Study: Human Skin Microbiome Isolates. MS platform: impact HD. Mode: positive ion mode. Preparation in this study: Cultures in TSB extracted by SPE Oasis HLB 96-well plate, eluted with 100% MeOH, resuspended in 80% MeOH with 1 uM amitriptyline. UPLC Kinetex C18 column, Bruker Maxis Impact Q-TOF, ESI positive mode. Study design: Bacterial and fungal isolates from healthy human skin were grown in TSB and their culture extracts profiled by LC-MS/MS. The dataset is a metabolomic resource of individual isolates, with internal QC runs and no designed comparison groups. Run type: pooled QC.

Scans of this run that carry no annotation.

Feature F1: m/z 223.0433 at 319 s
132.9837,164
148.9865,147
169.0106,153
188.9987,102
190.9791,512
192.9735,128
207.0120,999
208.9919,875
209.9921,172
210.9866,114

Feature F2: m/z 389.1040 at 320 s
149.0186,117
150.0188,26
150.9977,24
167.0324,84
169.0086,27
207.0116,230
208.0116,54
209.0090,57
223.0440,359
224.0448,61
225.0249,999
226.0259,192
227.0105,82
266.9827,52
281.0370,150
282.0397,46
283.0196,50
285.0001,27
299.0484,351
300.0491,67
301.0490,56

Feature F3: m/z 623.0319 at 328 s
269.9215,53
274.9203,34
287.9334,45
289.9305,79
290.9150,41
291.9244,49
311.9338,40
329.9477,52
331.9433,138
333.9400,42
351.9503,85
353.9454,43
373.9573,60
393.9637,227
413.9701,157
415.9667,127
455.9818,194
457.9784,57
475.9886,224
477.9844,358
478.9852,37
540.0040,999
541.0068,83
558.0156,329
623.0317,870

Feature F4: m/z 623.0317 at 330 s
125.9619,47
269.9223,56
287.9332,58
289.9296,73
290.9137,57
291.9264,49
311.9346,48
329.9489,54
331.9439,147
333.9386,51
351.9507,82
353.9478,51
373.9551,58
391.9659,40
393.9629,251
395.9597,44
413.9698,165
415.9659,134
455.9833,227
457.9778,78
475.9893,248
477.9847,372
478.9813,41
540.0043,999
541.0060,103
558.0142,321
623.0323,810

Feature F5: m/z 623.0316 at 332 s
125.9621,41
269.9212,46
287.9337,51
289.9295,69
290.9148,48
291.9267,48
311.9363,45
329.9465,38
331.9434,127
333.9380,36
351.9496,104
353.9463,62
373.9571,40
393.9620,245
395.9576,50
413.9698,146
415.9652,136
455.9819,222
457.9789,74
475.9895,236
477.9847,398
478.9811,38
540.0037,999
541.0073,95
558.0150,319
623.0319,906

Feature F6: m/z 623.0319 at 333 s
125.9613,46
269.9221,66
274.9172,37
287.9334,52
289.9293,86
290.9138,63
291.9256,46
309.9380,46
331.9431,146
333.9370,50
349.9549,46
351.9508,116
353.9462,54
373.9565,47
391.9673,48
393.9624,256
411.9745,39
413.9705,149
415.9660,134
455.9814,192
457.9778,71
475.9897,243
477.9840,411
478.9831,39
540.0038,999
541.0071,83
558.0142,334
623.0317,830

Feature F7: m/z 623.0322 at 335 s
269.9219,58
287.9341,44
289.9304,80
290.9141,46
291.9255,40
329.9479,38
331.9435,134
333.9382,44
351.9505,89
353.9456,44
373.9558,52
393.9622,260
395.9614,43
413.9700,154
415.9660,132
455.9836,177
457.9781,73
475.9896,230
477.9850,363
540.0042,999
541.0055,97
558.0153,334
623.0319,924

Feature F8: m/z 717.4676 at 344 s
84.0444,34
86.0616,43
120.9985,59
176.9690,38
194.9815,999
196.9879,38
201.1001,51
219.0603,37
247.0603,34
286.1270,48
437.1889,40
475.2422,37
519.2656,53
520.2627,40
523.4700,147
524.4758,107
545.4552,55
717.4671,192

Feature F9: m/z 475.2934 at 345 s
95.0517,27
251.0305,999
252.0374,175
253.0387,24
307.0969,744
308.1039,109
326.1123,26
363.1629,632
364.1648,82
419.2255,70

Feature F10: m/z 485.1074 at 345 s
123.0112,42
485.1085,999

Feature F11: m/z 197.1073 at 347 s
70.0268,999
71.0330,62
72.0422,321
82.0282,45
91.0186,46
98.0263,851
99.0255,44
100.0444,123
107.0183,37
110.0661,46
111.9957,52
112.0794,33
124.0827,424
125.0418,52
127.0556,51
137.0398,70
141.1118,95
149.0824,34
152.0816,42
153.0393,227
154.0474,829
155.0523,79
169.1086,239
197.1070,189

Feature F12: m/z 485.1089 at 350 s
301.0524,31
485.1075,999

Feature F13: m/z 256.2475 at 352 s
74.0219,69
88.0402,62
102.0583,100
111.0481,38
130.9713,54
200.1782,43
256.2477,999

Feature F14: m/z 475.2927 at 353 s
147.0903,27
174.9902,55
251.0313,938
252.0344,145
253.0377,29
307.0975,999
308.1007,210
309.1047,30
363.1627,796
364.1677,181
419.2274,47

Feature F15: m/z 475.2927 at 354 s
147.0902,48
251.0300,999
252.0331,230
307.0966,964
308.1023,149
325.1031,34
363.1636,636
364.1676,224
419.2294,44

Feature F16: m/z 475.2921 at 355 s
251.0306,978
252.0342,164
269.0434,43
307.0970,999
308.0999,239
363.1627,650
364.1680,223
381.1811,35

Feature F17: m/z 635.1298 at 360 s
283.2511,65
304.2501,34
353.2578,58
617.1213,35
633.4567,103
635.1304,999

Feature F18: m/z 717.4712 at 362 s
109.0705,35
115.0053,31
176.9704,45
194.9822,999
195.9846,83
219.0614,36
354.0822,27
437.1845,32
523.4687,155
524.4751,78
545.4529,61
551.5060,38
714.1309,61
715.1264,80
717.4666,119

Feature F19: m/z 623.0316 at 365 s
125.9620,41
269.9227,37
287.9348,44
289.9297,85
290.9116,46
291.9242,38
329.9457,46
331.9421,123
333.9393,47
351.9487,82
352.9355,35
353.9465,53
373.9557,52
393.9629,243
395.9601,41
413.9692,154
415.9650,144
455.9830,200
457.9770,69
475.9896,214
477.9861,355
478.9857,45
540.0038,999
541.0052,86
558.0145,325
559.0200,42
623.0321,845

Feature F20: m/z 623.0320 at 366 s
125.9617,40
245.9207,45
269.9210,46
287.9337,54
289.9296,79
290.9142,38
291.9255,59
329.9503,40
331.9436,133
333.9377,38
351.9506,116
353.9466,49
373.9554,52
393.9629,264
395.9591,43
413.9710,140
415.9653,136
455.9810,234
457.9781,83
475.9889,226
477.9860,420
540.0048,999
541.0060,92
558.0157,303
623.0324,873

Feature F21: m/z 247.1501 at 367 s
98.0269,47
103.0229,55
107.0282,100
120.0505,158
124.0576,999
125.0592,53
148.0601,344
154.0470,153
165.0891,214
189.0933,62

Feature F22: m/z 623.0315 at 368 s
289.9304,81
290.9143,47
329.9485,43
331.9424,133
333.9378,43
351.9505,76
353.9480,48
373.9546,45
393.9629,217
413.9700,138
415.9656,145
455.9817,198
457.9791,56
475.9899,208
477.9845,371
478.9844,51
540.0042,999
541.0062,105
558.0151,338
623.0317,899

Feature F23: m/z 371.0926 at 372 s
73.0090,283
91.0234,30
147.0397,45
149.0177,129
150.0182,29
167.0295,120
169.0135,36
207.0110,40
225.0264,118
250.9509,80
265.0028,63
266.9858,634
267.9854,179
268.9657,351
269.9633,127
270.9669,36
281.0353,205
283.0164,140
284.0163,55
284.9959,999
285.9974,214
286.9932,150
299.0478,512
300.0486,83
301.0475,82
302.0450,32
303.0086,98
355.0551,55
356.0603,46
369.4283,33

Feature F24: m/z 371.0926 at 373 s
73.0086,425
91.0219,92
149.0188,186
167.0302,166
225.0225,53
250.9545,111
251.9509,57
265.0085,56
266.9841,792
267.9828,88
268.9659,344
281.0367,435
283.0162,180
284.9951,999
285.9963,378
286.9972,121
287.9986,57
299.0493,340
300.0537,58
302.0493,69
303.0064,184
355.0580,165
368.4170,65

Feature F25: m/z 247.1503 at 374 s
93.0346,37
107.0289,85
120.0506,151
124.0576,999
148.0609,230
154.0488,123
165.0899,61
181.0812,34

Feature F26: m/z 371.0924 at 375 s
73.0084,208
75.0071,53
91.0216,80
149.0176,91
167.0314,111
169.0315,49
250.9489,65
266.9834,410
267.9849,101
268.9619,189
269.9643,53
270.9593,58
281.0346,183
282.0359,91
283.0215,81
284.9943,999
285.9979,85
286.9934,104
299.0507,536
300.0527,74
301.0446,78
303.0143,89
355.0581,63
368.4168,86

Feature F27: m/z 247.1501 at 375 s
98.0259,50
103.0216,55
107.0275,64
120.0507,201
124.0570,999
148.0603,213
149.0715,42
153.0405,48
154.0487,171
165.0892,113

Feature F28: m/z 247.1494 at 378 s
65.9945,46
83.0252,69
98.0269,38
103.0244,28
107.0283,96
120.0499,89
124.0574,999
125.0614,53
148.0607,245
154.0472,108
165.0895,60
181.0769,29
245.1102,47

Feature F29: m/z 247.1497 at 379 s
91.0179,30
98.0262,41
103.0221,29
107.0275,60
120.0505,108
124.0576,999
125.0615,34
148.0609,184
153.0394,26
154.0481,89
165.0900,116

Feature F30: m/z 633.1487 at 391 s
184.8660,32
223.0470,44
224.0459,32
225.0405,40
226.0241,36
285.9981,29
286.9921,54
300.0467,21
301.0424,26
355.0563,52
356.0607,54
357.0571,92
358.0559,23
359.0571,26
361.0119,22
631.4863,24
633.1507,999

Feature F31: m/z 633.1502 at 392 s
73.0082,15
147.0375,8
167.0312,16
207.0135,6
223.0461,39
224.0456,26
225.0278,29
225.0429,29
226.0305,10
227.0240,13
266.9818,11
267.9877,8
268.9781,9
281.0365,14
283.0354,10
284.9956,19
285.9962,15
286.9954,21
299.0510,29
300.0507,29
301.0510,20
302.0473,13
341.0161,6
355.0576,45
356.0634,29
357.0584,62
358.0614,15
359.0233,12
359.0540,9
360.0189,8
361.0181,20
362.0177,6
373.0862,19
431.0850,9
631.5377,9
633.1505,999

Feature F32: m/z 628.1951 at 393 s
73.0075,67
91.0223,41
149.0186,118
167.0299,76
207.0130,57
223.0449,486
224.0459,152
225.0248,242
226.0244,69
266.9845,140
281.0370,127
282.0392,55
284.9966,352
285.9947,116
286.9943,123
297.0721,52
299.0492,491
300.0497,124
301.0479,68
339.0320,44
341.0088,84
342.0066,39
355.0596,999
356.0611,392
357.0579,250
358.0614,58
359.0177,305
360.0172,92
361.0161,64
371.0921,196
372.0936,65
373.0811,65
374.0710,44
429.0863,92
430.0821,57
625.0352,74

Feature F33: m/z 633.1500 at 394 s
73.0080,12
91.0206,7
149.0196,7
167.0322,10
223.0442,38
224.0445,17
225.0269,36
226.0294,10
227.0238,22
266.9836,14
268.9778,17
281.0371,14
282.0366,10
283.0334,8
284.9976,33
286.0003,15
286.9926,32
299.0512,39
300.0507,17
301.0448,38
342.0057,8
343.0015,11
355.0589,44
356.0618,44
357.0604,92
358.0573,21
359.0159,16
360.0195,12
361.0189,23
362.0165,8
371.0921,9
372.0930,9
373.0914,24
431.0804,9
432.0766,8
633.1497,999

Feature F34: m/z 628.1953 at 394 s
73.0087,107
149.0182,80
167.0309,74
207.0130,51
223.0455,500
224.0448,104
225.0249,253
226.0227,46
266.9835,140
267.9845,34
268.9686,33
281.0375,180
282.0385,35
284.9961,403
285.9961,110
286.9973,39
297.0690,55
299.0490,464
300.0481,139
301.0500,70
303.0084,35
341.0073,94
355.0602,999
356.0608,371
357.0579,241
358.0572,39
359.0195,278
360.0204,81
361.0173,60
371.0916,149
372.0916,79
373.0739,40
374.0872,38
429.0810,85
430.0803,35
625.0347,47

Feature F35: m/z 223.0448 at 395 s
132.9864,161
190.9800,449
191.9829,106
192.9782,164
207.0125,936
208.9947,999
209.9957,193
210.9910,265
214.9646,96

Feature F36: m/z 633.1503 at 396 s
73.0083,18
91.0212,8
149.0188,7
209.0107,6
223.0442,51
224.0458,37
225.0354,33
226.0271,13
227.0208,19
266.9846,13
267.9848,11
281.0356,19
283.0373,8
284.9949,25
285.9940,20
286.9946,30
299.0502,42
300.0499,20
301.0466,39
302.0495,9
341.0080,7
343.0047,9
355.0585,58
356.0596,50
357.0599,89
358.0617,21
359.0224,14
359.0577,7
360.0218,9
361.0177,21
362.0166,9
371.0903,10
372.0949,13
373.0896,19
431.0753,8
633.1499,999

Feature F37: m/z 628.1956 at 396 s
73.0088,85
91.0220,33
149.0181,77
167.0311,72
207.0146,80
223.0450,552
224.0447,105
225.0244,356
226.0271,68
266.9853,141
267.9832,54
268.9626,34
281.0376,168
282.0385,32
284.9962,448
285.9978,125
286.9944,52
297.0681,55
299.0486,514
300.0508,147
301.0456,52
303.0090,41
341.0064,89
355.0604,999
356.0608,371
357.0581,211
358.0600,53
359.0182,242
360.0201,130
361.0156,58
371.0928,166
372.0945,58
373.0866,61
429.0820,76
430.0792,40
625.0363,61

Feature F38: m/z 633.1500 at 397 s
167.0333,69
223.0418,45
224.0438,31
225.0454,71
227.0188,36
268.9773,29
283.0337,31
285.0005,37
286.9928,26
299.0488,75
300.0547,61
301.0482,73
355.0582,86
356.0622,46
357.0601,103
358.0686,37
361.0194,56
631.4532,27
631.4933,28
633.1503,999

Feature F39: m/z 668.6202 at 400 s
283.2490,999
284.2538,180
285.2585,25
311.2825,853
312.2865,247
313.2899,35
473.2706,28
551.5093,24
668.6221,247

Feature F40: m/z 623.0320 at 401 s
125.9624,46
269.9217,45
287.9333,42
289.9303,84
290.9146,50
291.9259,44
311.9352,42
329.9470,39
331.9430,125
333.9399,38
349.9547,36
351.9497,98
353.9451,45
373.9566,47
391.9667,37
393.9642,231
395.9574,48
411.9744,35
413.9701,152
415.9673,147
455.9832,173
457.9780,78
475.9885,246
477.9850,377
478.9843,39
540.0038,999
541.0057,91
558.0160,322
559.0154,41
623.0314,907
